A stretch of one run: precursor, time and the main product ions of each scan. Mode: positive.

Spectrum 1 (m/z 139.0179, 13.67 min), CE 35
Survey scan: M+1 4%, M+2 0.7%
127.1346 7
116.0025 12
97.9919 10
56.9656 100

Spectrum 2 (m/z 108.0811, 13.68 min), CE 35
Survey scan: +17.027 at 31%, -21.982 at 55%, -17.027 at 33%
108.0812 100
95.4948 2
94.2005 2
75.1196 2
69.4186 3
58.0862 2
55.1488 2

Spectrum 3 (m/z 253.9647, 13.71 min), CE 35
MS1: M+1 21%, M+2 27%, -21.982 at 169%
253.9652 19
248.9469 5
230.9492 96
216.0631 19
216.0500 26
212.9385 100
191.7979 4
154.9166 6
128.9536 8
128.1184 4
118.9993 5
52.9003 4

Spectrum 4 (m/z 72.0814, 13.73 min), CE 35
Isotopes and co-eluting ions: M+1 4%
72.0816 100
57.0582 6
56.0503 1
55.0551 21

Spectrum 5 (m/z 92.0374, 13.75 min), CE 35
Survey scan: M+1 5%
92.0375 9
74.0609 14
65.0267 23
59.8948 11
52.0190 100

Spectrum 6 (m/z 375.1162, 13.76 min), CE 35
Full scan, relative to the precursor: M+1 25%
308.8822 31
306.0684 68
288.0578 100
278.8664 30
151.1657 23
144.9274 27
128.9538 90

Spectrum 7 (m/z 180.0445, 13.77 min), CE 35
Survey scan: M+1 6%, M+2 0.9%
174.9920 8
174.9845 4
157.0287 12
156.9811 5
152.0231 28
139.0180 5
134.0126 100
116.0022 85
97.9918 43
79.0764 3
66.8814 3
62.9826 4
56.9656 100
52.0754 3

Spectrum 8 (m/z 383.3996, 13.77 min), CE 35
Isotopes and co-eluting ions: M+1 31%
366.3983 27
340.6564 27
282.9358 35
274.2466 37
220.8999 100
193.1337 73
181.8560 28
64.0051 28

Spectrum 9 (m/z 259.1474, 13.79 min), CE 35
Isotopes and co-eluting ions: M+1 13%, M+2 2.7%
251.0984 24
235.9926 33
231.1751 26
217.9226 100
217.1591 39
212.9762 47
212.9609 27
209.9470 19
174.2050 20
171.1170 25
170.8064 19
53.0174 17

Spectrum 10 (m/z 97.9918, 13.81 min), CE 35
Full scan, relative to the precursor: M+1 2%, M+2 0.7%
56.9656 100

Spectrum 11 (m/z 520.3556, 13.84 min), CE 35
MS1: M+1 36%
508.3000 21
424.8146 40
419.2358 24
383.0368 23
363.1712 55
307.1091 25
251.0467 19
219.1175 17
219.0636 100
205.9861 18
156.1656 23
141.9909 20
111.0072 18
53.8980 16

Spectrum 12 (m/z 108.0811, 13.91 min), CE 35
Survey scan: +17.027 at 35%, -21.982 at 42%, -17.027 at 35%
108.0812 100
98.0221 1
86.0237 2
81.1087 1
63.9074 1
60.9559 1

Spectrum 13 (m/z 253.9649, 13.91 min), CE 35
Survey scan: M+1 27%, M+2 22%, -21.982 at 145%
253.9651 13
230.9490 100
220.2397 9
220.2267 10
212.9384 79
202.8642 4
201.0365 4
128.9537 6
103.0755 5

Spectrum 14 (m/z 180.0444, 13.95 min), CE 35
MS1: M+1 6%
174.9919 5
174.9845 8
157.0287 8
153.8237 3
153.0094 5
152.0230 23
139.0177 7
134.0126 100
116.0022 74
97.9918 36
59.0211 3
56.9656 86
51.9136 3

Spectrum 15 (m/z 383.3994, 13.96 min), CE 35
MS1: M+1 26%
309.0361 68
292.9548 66
257.1346 63
204.0387 64
196.1691 58
193.1337 100
161.8715 59
90.0286 56
89.8715 56
77.0740 55
63.9334 54

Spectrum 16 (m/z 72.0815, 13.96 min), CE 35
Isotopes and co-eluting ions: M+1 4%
72.0815 100
57.0581 7
55.0550 19

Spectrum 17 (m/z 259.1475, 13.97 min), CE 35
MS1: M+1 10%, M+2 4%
235.9926 83
217.1587 61
212.9766 100
191.9494 43
141.9930 32
137.8177 33
70.9008 38

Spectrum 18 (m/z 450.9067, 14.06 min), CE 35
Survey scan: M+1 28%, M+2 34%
424.8663 100
397.2488 72
225.1696 54
199.0085 59
159.9065 60
144.9217 57
128.9538 83
74.0074 65
55.9397 64

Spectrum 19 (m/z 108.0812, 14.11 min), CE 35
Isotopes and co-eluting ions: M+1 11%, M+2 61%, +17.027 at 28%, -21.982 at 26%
108.0813 100
105.1670 2
82.5549 1
79.7651 2
67.0550 2
63.3648 1
53.5723 2
50.3577 1

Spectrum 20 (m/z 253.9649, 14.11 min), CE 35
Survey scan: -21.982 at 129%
253.9646 23
230.9491 88
212.9384 100
128.9540 6
63.9471 4
57.0710 5

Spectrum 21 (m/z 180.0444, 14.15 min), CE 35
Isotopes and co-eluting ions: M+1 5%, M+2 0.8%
174.9921 5
174.9850 8
157.0285 11
156.9337 3
152.0231 24
139.0182 5
134.0127 100
116.0023 70
97.9919 33
56.9656 80

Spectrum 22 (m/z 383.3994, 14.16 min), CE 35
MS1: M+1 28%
317.0103 56
313.9748 51
282.9350 100
214.8213 53
210.8485 52
52.0159 53

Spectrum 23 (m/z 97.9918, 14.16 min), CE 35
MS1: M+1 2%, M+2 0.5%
56.9656 100

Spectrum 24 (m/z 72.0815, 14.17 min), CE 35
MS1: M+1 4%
72.0815 100
57.0581 6
56.0504 1
55.0551 19

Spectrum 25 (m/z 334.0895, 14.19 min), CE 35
329.0847 10
311.0739 9
311.0431 6
310.9167 4
306.0683 85
304.0526 6
288.0576 100
286.0426 6
222.9111 5
216.9845 5
215.8309 14
215.8172 16
204.9014 5
128.9541 9
85.9253 3

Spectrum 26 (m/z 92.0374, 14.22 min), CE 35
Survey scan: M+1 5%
74.0607 9
65.0268 15
52.0190 100

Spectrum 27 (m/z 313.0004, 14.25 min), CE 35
304.9176 67
304.8578 20
288.8272 10
286.9071 71
228.9152 10
226.9812 11
222.9116 20
204.9016 26
193.1333 12
159.9185 9
149.0237 31
141.8970 10
128.9537 15
119.0483 9
91.0548 100

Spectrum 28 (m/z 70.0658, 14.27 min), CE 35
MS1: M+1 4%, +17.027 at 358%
70.0659 100
68.0503 2
53.0394 7

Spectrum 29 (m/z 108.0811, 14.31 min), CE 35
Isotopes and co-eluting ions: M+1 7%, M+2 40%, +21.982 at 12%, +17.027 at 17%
108.0812 100
86.0914 2
65.9345 2
64.0797 1

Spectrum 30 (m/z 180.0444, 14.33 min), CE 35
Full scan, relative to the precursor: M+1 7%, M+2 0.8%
174.9926 4
174.9852 8
157.0288 9
153.0098 3
152.0233 25
139.0181 5
134.9992 3
134.0127 100
116.0023 67
97.9919 33
56.9657 83

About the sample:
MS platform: Q Exactive
Study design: Stable-isotope probing of natural marine microbial communities from Puget Sound seawater spiked with 13C7,15N-labelled homarine. Particulate samples were collected over a time course (0 to 96 hours) to track homarine degradation products, with unamended seawater as control.
Material: marine particulate matter on filter
Dose: 90 nM
Method: HILIC positive mode DDA
Treatment: 13C7,15N-labelled homarine
Setting: Puget Sound seawater, 8 m depth, summer
Time: 12 hours
Latitude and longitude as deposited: 48.15 N, 123.01 W
Study: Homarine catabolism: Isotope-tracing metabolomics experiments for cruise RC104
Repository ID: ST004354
